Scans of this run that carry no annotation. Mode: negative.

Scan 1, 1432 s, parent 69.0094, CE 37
mass/charge	norm. int.
69.009	999

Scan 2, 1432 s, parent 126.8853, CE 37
mass/charge	norm. int.
126.905	999

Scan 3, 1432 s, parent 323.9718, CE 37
mass/charge	norm. int.
55.977	44
126.905	999
165.891	54
251.951	61
316.704	48

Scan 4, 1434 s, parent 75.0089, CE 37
mass/charge	norm. int.
72.993	63
75.009	999

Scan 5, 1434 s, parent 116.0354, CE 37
mass/charge	norm. int.
64.019	111
65.015	136
89.015	999
104.869	125
105.950	113
116.034	188

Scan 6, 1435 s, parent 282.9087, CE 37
mass/charge	norm. int.
71.014	107
115.004	293
126.905	675
133.014	999
282.910	115

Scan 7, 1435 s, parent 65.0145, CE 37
mass/charge	norm. int.
64.007	41
65.014	999

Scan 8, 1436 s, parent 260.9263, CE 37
mass/charge	norm. int.
101.972	382
126.905	999
147.130	386
189.162	401

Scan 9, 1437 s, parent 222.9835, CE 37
mass/charge	norm. int.
72.993	570
98.949	79
112.986	64
136.986	616
154.996	999
180.973	89
222.985	46

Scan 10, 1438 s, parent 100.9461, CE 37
mass/charge	norm. int.
84.951	39
100.946	999

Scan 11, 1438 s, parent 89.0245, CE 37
mass/charge	norm. int.
55.280	52
89.024	999

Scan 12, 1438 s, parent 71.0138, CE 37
mass/charge	norm. int.
66.225	205
71.014	999

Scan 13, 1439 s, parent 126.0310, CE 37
mass/charge	norm. int.
72.814	359
93.995	241
126.031	999

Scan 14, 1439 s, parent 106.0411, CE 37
mass/charge	norm. int.
65.014	201
71.373	249
80.900	44
84.835	50
98.467	45
106.041	999

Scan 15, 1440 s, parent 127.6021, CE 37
mass/charge	norm. int.
87.286	977
112.475	999

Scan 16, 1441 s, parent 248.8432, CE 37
mass/charge	norm. int.
98.949	999
112.986	50
126.905	100
248.844	168

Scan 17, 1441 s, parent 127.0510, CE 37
mass/charge	norm. int.
126.905	999
127.051	8

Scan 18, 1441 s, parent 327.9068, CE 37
mass/charge	norm. int.
126.905	999

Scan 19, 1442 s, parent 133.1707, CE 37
mass/charge	norm. int.
71.014	797
72.993	169
89.025	92
115.004	999

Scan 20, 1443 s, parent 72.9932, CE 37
mass/charge	norm. int.
72.554	204
72.993	999

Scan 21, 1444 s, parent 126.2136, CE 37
mass/charge	norm. int.
76.946	369
81.262	480
87.590	451
126.210	999

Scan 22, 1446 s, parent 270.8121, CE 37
mass/charge	norm. int.
126.905	999
270.813	34

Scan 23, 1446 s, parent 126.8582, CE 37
mass/charge	norm. int.
126.905	999
127.051	7

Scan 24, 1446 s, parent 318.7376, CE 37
mass/charge	norm. int.
126.905	209
144.823	39
151.082	41
318.738	999

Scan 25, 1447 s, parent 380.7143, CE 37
mass/charge	norm. int.
126.905	999
380.715	104

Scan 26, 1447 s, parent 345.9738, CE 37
mass/charge	norm. int.
61.187	156
64.477	160
66.353	162
84.543	156
100.946	999
139.692	184
196.508	175
197.597	177
219.118	173
313.878	224

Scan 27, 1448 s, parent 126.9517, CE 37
mass/charge	norm. int.
126.905	999
127.049	6

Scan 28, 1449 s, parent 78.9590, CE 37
mass/charge	norm. int.
52.309	14
59.515	17
78.959	999

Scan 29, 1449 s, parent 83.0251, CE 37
mass/charge	norm. int.
51.415	24
70.952	24
72.360	39
83.025	999

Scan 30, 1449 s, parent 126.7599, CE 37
mass/charge	norm. int.
126.905	999

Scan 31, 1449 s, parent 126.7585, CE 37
mass/charge	norm. int.
126.905	999
127.050	6

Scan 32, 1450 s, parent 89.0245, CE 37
mass/charge	norm. int.
55.735	540
56.670	528
72.230	999
77.557	611

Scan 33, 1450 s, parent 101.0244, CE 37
mass/charge	norm. int.
84.951	999

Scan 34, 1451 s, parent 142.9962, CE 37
mass/charge	norm. int.
68.016	75
75.009	999
76.016	82
116.026	143

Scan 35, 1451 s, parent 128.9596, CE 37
mass/charge	norm. int.
56.473	831
78.578	915
121.568	999

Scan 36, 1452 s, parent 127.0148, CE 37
mass/charge	norm. int.
126.905	999

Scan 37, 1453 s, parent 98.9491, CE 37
mass/charge	norm. int.
82.954	37
98.949	999

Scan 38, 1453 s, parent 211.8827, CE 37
mass/charge	norm. int.
58.382	23
98.202	25
108.746	28
126.905	999
194.972	31
211.883	64

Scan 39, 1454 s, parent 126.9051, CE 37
mass/charge	norm. int.
126.905	999

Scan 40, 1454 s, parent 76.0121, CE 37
mass/charge	norm. int.
51.622	80
52.312	89
64.971	100
76.012	999

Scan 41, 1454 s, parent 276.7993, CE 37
mass/charge	norm. int.
126.905	999
276.800	741

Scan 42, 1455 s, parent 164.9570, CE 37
mass/charge	norm. int.
57.306	44
78.959	425
96.970	999

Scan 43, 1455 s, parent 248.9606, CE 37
mass/charge	norm. int.
98.949	999
112.986	33
126.905	105

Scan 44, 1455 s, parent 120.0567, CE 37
mass/charge	norm. int.
54.823	94
62.200	84
74.053	91
74.641	96
75.833	80
104.263	88
112.411	81
115.006	87
120.057	999

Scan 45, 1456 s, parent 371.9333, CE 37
mass/charge	norm. int.
126.905	999

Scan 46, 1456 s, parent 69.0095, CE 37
mass/charge	norm. int.
51.062	41
52.711	44
69.009	999

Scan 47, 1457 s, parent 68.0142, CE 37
mass/charge	norm. int.
50.003	728
68.014	999

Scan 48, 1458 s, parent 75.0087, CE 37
mass/charge	norm. int.
72.993	74
75.009	999

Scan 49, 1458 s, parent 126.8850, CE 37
mass/charge	norm. int.
126.905	999

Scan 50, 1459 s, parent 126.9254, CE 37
mass/charge	norm. int.
126.905	999
127.049	7

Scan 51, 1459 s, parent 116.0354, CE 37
mass/charge	norm. int.
52.016	84
53.989	86
65.015	91
80.014	80
89.015	999

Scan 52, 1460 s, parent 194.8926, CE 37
mass/charge	norm. int.
126.905	999

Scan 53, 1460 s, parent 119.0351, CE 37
mass/charge	norm. int.
57.038	156
67.095	153
72.993	271
75.009	250
119.036	999

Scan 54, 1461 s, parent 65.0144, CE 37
mass/charge	norm. int.
64.007	70
65.014	999

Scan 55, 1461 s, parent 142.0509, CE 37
mass/charge	norm. int.
59.074	757
112.045	654
114.056	999

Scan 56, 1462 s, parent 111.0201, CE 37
mass/charge	norm. int.
67.425	849
70.931	969
71.501	999
73.111	997

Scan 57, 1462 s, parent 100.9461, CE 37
mass/charge	norm. int.
84.951	41
100.946	999

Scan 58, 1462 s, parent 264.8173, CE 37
mass/charge	norm. int.
51.283	85
79.857	63
98.949	999
126.905	592
219.381	70
264.818	72

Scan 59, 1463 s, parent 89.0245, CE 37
mass/charge	norm. int.
51.942	74
60.770	70
70.358	73
72.370	93
89.025	999

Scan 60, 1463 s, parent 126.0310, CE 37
mass/charge	norm. int.
72.549	318
101.122	270
126.031	999

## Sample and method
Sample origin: Mus musculus
Instrument: Thermo Q Exactive Plus Orbitrap
Run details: time: 60 min after glutamine; genotype: GLS2 knockout; material: primary hepatocytes; treatment: 5 mM glutamine resupply after glutamine-free medium; chromatography: Other; HILICpak VT50 2D column (150 mm x 2.0 mm, 5 µm particle size, Shodex, Japan)
Data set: GLS2KO vs WT mouse hepatocytes
